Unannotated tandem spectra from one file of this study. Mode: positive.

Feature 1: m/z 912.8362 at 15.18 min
71.0855 63
85.1009 52
151.9136 32
155.1943 34
235.9711 32
402.9825 31
448.5383 34
565.5526 100
591.5649 52

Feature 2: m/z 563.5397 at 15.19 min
57.0338 31
57.0700 57
68.8963 36
97.1011 68
558.3979 48
563.5360 100

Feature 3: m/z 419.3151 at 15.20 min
57.0702 25
71.0856 100
85.1010 50
149.0231 90

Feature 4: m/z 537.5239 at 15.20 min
57.0700 90
58.9729 26
71.0856 100
85.1010 54
367.9463 37
399.7099 37
454.0710 39
537.5198 84

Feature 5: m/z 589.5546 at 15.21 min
61.5518 81
63.5070 66
73.0227 72
78.8329 66
91.2914 100
116.3849 70
145.6012 99
162.1387 79
164.6135 83
268.4658 79
332.4424 83
454.8692 78

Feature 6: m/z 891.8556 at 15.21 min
85.1067 81
108.0039 79
355.1772 94
586.9028 100

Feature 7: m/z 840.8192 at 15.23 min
71.0857 60
424.9114 74
566.5414 91
777.4740 84
814.2958 100

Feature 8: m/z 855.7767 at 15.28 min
79.9448 13
107.0208 13
176.0718 12
620.8476 16
855.7761 100

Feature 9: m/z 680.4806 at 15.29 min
55.0758 20
155.1303 20
219.9963 23
251.2424 21
380.1192 21
495.2632 24
551.3256 76
607.3846 100
663.4518 90

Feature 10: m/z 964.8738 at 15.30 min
68.0813 52
107.9651 71
135.0492 65
172.8012 65
205.1952 69
262.7749 66
319.7626 78
395.8575 100
639.8420 82
848.1115 92
872.2509 76
944.9126 85

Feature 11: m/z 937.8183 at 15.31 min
179.8832 12
213.8686 10
291.0108 11
292.9721 12
493.5349 11
503.5812 14
786.4266 12
937.8142 100

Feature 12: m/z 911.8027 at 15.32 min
67.9323 6
93.9734 6
185.0622 8
404.8294 10
521.7327 9
592.3845 12
640.4427 9
686.6965 10
911.8012 100

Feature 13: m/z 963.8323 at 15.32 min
69.9896 13
271.1715 16
311.2009 16
710.9789 20
888.8752 16
963.8295 100

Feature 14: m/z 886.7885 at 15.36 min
72.8987 10
92.8837 10
204.1757 12
270.7498 11
287.9765 13
561.9245 14
569.0813 14
829.3740 15
886.7891 100

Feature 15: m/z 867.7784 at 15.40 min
76.8799 12
100.0962 13
112.9404 12
630.1993 16
867.7774 100

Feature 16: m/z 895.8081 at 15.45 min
62.0135 7
116.9598 9
280.8881 9
460.5253 9
486.8264 12
593.5552 13
594.5529 38
622.5806 10
680.6068 11
841.6599 11
895.8047 100

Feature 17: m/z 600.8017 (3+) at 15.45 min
169.2141 6
283.9990 8
296.5993 8
330.8765 8
372.1205 11
377.0085 8
383.2379 8
386.8367 15
404.8454 100
769.7998 10
1137.0287 10
1268.4351 12
1442.3030 11

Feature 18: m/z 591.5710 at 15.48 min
71.0854 82
85.1011 72
86.1146 30
135.8543 35
234.7784 34
349.9435 43
591.5699 100

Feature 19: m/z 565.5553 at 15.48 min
57.0336 60
57.0699 89
71.0854 100
76.0486 41
85.1008 79
115.8553 34
115.9677 37
137.1591 42
208.1768 43
342.6585 43
503.1003 45
540.2883 41
565.5504 69

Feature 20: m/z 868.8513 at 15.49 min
71.0853 58
144.1534 54
249.7173 49
568.5596 72
593.5765 100
693.0660 56

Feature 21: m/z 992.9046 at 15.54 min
145.9577 44
215.0718 41
241.2767 48
647.6265 100

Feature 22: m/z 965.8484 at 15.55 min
202.2522 10
233.0099 10
310.9554 11
423.5031 11
735.2384 11
965.8542 100

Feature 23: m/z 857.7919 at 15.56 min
262.8474 16
345.1686 15
496.3005 15
857.7947 100

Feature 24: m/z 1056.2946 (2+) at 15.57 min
154.1952 34
163.6230 38
195.2688 40
227.8033 43
297.2896 62
355.0688 53
587.2215 62
728.6682 72
800.1171 63
1075.2313 72
1685.7362 73
2005.9492 100

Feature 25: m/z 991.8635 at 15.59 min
85.9561 14
94.9810 12
411.2594 17
500.8305 15
991.8544 100

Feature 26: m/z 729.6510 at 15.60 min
55.0593 26
60.9544 27
115.9093 38
120.1438 30
544.6838 38
592.5267 44
729.6443 100

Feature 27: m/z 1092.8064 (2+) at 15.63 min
174.5358 49
225.0497 61
266.7325 72
268.2990 63
299.0609 77
355.0675 81
391.2386 78
458.8712 71
469.8106 73
608.4812 87
762.7131 90
819.3045 86
1216.5186 99
1496.5648 93
2047.2045 100

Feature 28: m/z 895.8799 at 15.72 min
71.0854 82
85.1008 45
96.8545 28
100.9883 35
164.0458 34
341.9752 34
385.2351 34
512.4583 38
621.6024 100
622.6109 66
813.2604 40

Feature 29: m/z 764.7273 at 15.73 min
54.3654 57
95.3371 64
102.4034 61
123.2994 59
159.2406 61
381.3483 100
399.2055 97

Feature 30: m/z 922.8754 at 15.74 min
261.9040 37
354.7537 35
649.6070 100
801.5087 43

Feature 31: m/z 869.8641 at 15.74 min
71.0854 51
73.9820 29
140.8655 31
237.2510 31
594.5847 61
595.5869 100
596.5945 70
826.1803 42

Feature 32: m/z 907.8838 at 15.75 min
75.9276 74
202.8998 90
221.7943 73
253.8616 87
381.0978 87
748.4952 90
748.6322 100

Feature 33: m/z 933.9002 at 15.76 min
223.2159 98
314.3278 88
521.5242 96
784.6819 100
888.3433 97

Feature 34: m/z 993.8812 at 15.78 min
126.9399 10
289.8287 11
333.2823 12
575.6835 13
719.8202 13
748.9195 13
947.0270 13
993.8797 100

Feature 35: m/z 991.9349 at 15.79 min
75.9531 40
163.8052 49
354.7856 61
579.5268 96
639.1591 60
690.6415 70
691.6375 97
692.6447 73
718.6669 100
929.2033 60

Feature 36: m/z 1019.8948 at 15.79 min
88.0594 10
134.9121 11
137.1175 11
229.1005 12
234.2885 12
510.0273 17
520.3173 15
576.0737 13
602.2025 13
630.0673 13
867.8604 14
901.0884 15
1019.8882 100

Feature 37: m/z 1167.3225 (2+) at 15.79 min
206.3309 48
226.3717 58
239.0940 56
246.6992 57
296.2171 56
315.1744 54
335.2348 59
344.5043 63
355.0712 82
356.0685 100
429.0869 77
747.4062 68
1163.6766 91

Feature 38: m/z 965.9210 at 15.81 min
67.0915 41
72.8935 38
75.0894 41
76.9003 44
124.9173 49
160.1356 46
255.9382 50
263.7503 58
604.2355 51
618.9869 58
691.6445 98
692.6514 100
773.3348 62
874.8150 56

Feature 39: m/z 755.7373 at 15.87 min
70.0182 12
71.0854 12
96.9625 11
110.9567 11
135.1180 16
145.9978 12
260.8832 12
264.9295 12
369.3499 35
370.3523 100
371.3569 89
372.3612 24
475.3260 14

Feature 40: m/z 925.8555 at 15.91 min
84.1196 6
181.8518 6
221.8909 7
270.8242 8
271.0202 6
472.7177 8
844.7838 9
925.8530 100

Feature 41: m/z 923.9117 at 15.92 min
98.0105 31
213.1177 45
229.1825 36
290.8506 38
354.9886 41
649.6351 82
650.6360 100
845.8891 41

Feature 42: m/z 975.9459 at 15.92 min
75.9256 73
82.9947 82
306.3812 99
325.9382 96
408.1475 100

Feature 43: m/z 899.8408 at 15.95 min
71.0594 61
95.0179 72
261.0222 78
275.2317 81
418.7651 95
685.9169 95
788.4503 100

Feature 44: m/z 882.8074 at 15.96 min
61.9947 12
87.9743 15
156.1602 14
252.1442 16
369.3505 100
470.9163 19

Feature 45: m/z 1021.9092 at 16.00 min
81.9230 12
206.2330 14
421.3296 13
630.3229 14
1002.2693 20
1021.9185 100

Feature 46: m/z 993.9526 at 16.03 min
88.9247 55
95.9816 52
117.0580 51
151.0159 50
190.7785 59
227.8423 60
693.6594 100
827.3165 70

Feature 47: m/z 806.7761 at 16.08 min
103.0415 14
229.0315 18
237.0460 15
343.8404 16
369.3500 100
397.4384 17
446.6652 16
470.9801 17

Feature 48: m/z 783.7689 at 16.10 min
65.9827 17
79.0383 19
199.0397 17
315.8492 17
330.8875 23
351.1663 19
369.3539 33
370.3530 100
371.3571 76
384.4565 20
387.1134 20
528.2465 25

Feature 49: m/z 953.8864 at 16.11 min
73.9790 11
127.1074 14
138.0034 15
186.1794 16
191.0481 14
347.9040 18
352.8348 16
379.3103 15
505.8105 15
799.3444 19
953.8832 100

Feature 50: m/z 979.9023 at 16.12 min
73.9077 15
105.9122 13
154.9455 13
207.0678 17
267.8410 15
670.5967 21
703.6178 20
803.1769 18
979.9048 100

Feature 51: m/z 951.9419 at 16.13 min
127.8852 54
235.2702 58
327.1986 74
352.1331 62
677.6647 85
678.6711 100
856.0607 68
909.0449 68

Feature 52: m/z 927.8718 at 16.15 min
75.0293 12
96.8637 15
102.9868 14
117.0808 14
133.1019 16
143.9092 14
283.2238 16
783.9327 23
884.3959 18
927.8707 100

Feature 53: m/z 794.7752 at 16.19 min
69.9627 11
81.0701 14
186.0800 15
232.0857 15
301.2899 23
310.3379 15
359.4321 15
369.3503 44
383.3656 100

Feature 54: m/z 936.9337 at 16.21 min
93.0271 85
141.1168 93
376.0931 91
536.0146 100

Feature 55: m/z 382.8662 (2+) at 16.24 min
70.9460 4
142.9467 5
164.9294 47
168.3042 4
220.0584 5
262.9054 24
266.8776 34
284.8877 100
364.8536 6
385.2505 5
488.8895 6

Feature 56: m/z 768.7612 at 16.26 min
308.1572 17
362.0225 17
369.3474 100
371.0476 16
541.2317 17

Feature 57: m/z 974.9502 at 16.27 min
102.1033 33
655.0755 55
689.6357 65
717.6671 100

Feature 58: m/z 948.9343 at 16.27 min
73.9855 43
81.9985 44
106.0456 48
113.0375 42
295.2289 47
444.3797 53
452.7540 61
461.7559 51
524.1534 56
623.6815 53
663.6231 100
675.6577 70
691.6518 74

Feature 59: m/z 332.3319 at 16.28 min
91.0486 2
91.0540 6
149.0593 30
159.2002 2
332.3298 100

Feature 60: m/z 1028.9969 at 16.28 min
88.1053 68
115.1067 62
271.7471 75
410.1662 71
600.5240 83
625.1341 73
686.3827 74
729.7068 100

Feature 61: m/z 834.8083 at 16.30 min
67.0125 13
82.9767 12
110.8585 14
153.1579 14
369.3504 100
419.8245 16
484.0840 16
686.0933 17

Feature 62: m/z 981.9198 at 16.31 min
142.1858 12
165.9725 14
191.1306 14
981.9165 100

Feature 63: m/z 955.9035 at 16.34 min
83.9516 15
231.9926 15
776.5687 17
955.8949 100

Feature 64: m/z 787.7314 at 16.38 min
85.9763 76
304.7427 89
449.2174 96
470.7668 99
560.0134 100

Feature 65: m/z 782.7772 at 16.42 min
59.0027 21
65.9760 22
80.9600 25
128.9450 21
129.9055 24
129.9158 19
166.8351 27
336.9251 26
369.3507 100
457.2166 25
670.8198 31

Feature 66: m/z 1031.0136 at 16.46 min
76.8894 21
97.1009 63
329.8228 30
495.8930 31
647.6298 45
684.5593 34
731.7184 42
757.7352 100
954.5698 33

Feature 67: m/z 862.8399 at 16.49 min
69.9183 9
96.9408 11
134.1555 11
156.1217 11
161.1326 13
240.8862 11
355.3884 12
369.3498 100

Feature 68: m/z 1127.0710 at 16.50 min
125.9875 38
164.1303 54
209.1285 48
224.8576 45
536.3433 48
735.2686 50
827.7807 100

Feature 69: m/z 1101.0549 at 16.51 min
241.0239 48
263.0602 63
300.1974 48
343.0051 57
577.5156 61
605.5508 66
773.7325 76
799.7557 94
801.7624 77
827.7747 100
877.6258 58

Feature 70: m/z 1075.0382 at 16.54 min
85.3781 40
91.2937 100
101.4521 47
115.4274 45
119.4613 48
125.5176 52
152.8163 45
183.6441 48
194.9851 47
321.6133 62
576.2290 52

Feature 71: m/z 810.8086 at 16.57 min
57.9286 12
59.9399 13
81.0698 14
242.8803 17
369.3510 100
505.8852 18
642.7493 17

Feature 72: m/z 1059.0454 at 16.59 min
293.7168 33
647.6309 57
667.5221 33
700.0774 34
785.7657 100

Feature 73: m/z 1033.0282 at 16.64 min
85.1013 23
194.9206 22
201.1140 18
222.1824 20
242.0537 20
262.2675 19
349.1320 19
691.6607 26
759.7523 100

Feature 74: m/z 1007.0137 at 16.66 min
110.0578 48
185.8634 43
247.2165 42
672.7885 57
733.7371 100
854.7507 52

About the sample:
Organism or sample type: Homo sapiens
MS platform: Thermo Q Exactive Orbitrap
Sample: material: prostate cancer cells; extract: butanol-methanol 1:1; genotype: empty vector control; strain: CWR22res; condition: CWR22res_EV; chromatography: Reversed phase; Acquity CSH C18 (100 x 2.1mm, 1.7um)
Data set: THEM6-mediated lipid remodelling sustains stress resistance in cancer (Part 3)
